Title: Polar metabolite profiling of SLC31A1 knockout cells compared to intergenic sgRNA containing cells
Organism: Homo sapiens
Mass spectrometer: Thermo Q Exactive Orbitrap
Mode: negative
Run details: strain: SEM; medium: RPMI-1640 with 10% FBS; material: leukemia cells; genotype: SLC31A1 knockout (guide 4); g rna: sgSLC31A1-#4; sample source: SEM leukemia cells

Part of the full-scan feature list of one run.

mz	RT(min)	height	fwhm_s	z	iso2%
197.808	8.77	9.2e5	9	-	-
195.811	8.77	7.6e5	9	-	-
213.040	8.77	7.5e5	18	-	-
124.040	8.77	7.1e5	9	-	-
182.046	8.77	4.9e5	24	-	-
312.053	8.77	4.8e5	13	-	-
281.029	8.77	4.8e5	14	-	-
140.035	8.77	4.2e5	16	-	-
211.025	8.77	3.9e5	18	-	-
136.863	8.77	3.3e5	8	-	-
248.077	8.77	2.9e5	14	-	-
423.058	8.77	2.3e5	7	-	-
157.051	8.77	2.1e5	14	-	-
356.084	8.77	1.9e5	7	-	-
429.089	8.79	6.4e5	14	-	-
134.895	8.79	6.4e5	18	-	-
183.030	8.79	6.3e5	20	-	-
364.069	8.79	5.9e5	10	-	-
189.040	8.79	4.3e5	22	-	-
396.971	8.79	3.2e5	7	-	-
135.074	8.79	2.7e5	7	-	-
264.072	8.81	7.2e5	21	-	-
239.004	8.81	4.9e5	21	-	-
436.078	8.81	4.6e5	10	-	-
423.078	8.81	4.5e5	13	-	-
216.051	8.81	3.5e5	20	-	-
304.048	8.81	2.8e5	20	-	-
391.001	8.81	2.5e5	9	-	-
197.913	8.81	1.9e5	15	-	-
371.045	8.81	1.7e5	9	-	-
419.064	8.83	2.1e6	17	-	-
155.035	8.83	9.6e5	15	-	-
188.057	8.83	7.1e5	10	-	-
375.074	8.83	5.5e5	9	-	-
431.064	8.83	3.6e5	9	-	-
146.046	8.83	2.6e5	14	-	-
395.064	8.83	1.9e5	10	-	-
277.943	8.83	1.8e5	10	-	-
437.074	8.85	2.0e6	13	-	-
161.009	8.85	1.3e6	20	-	-
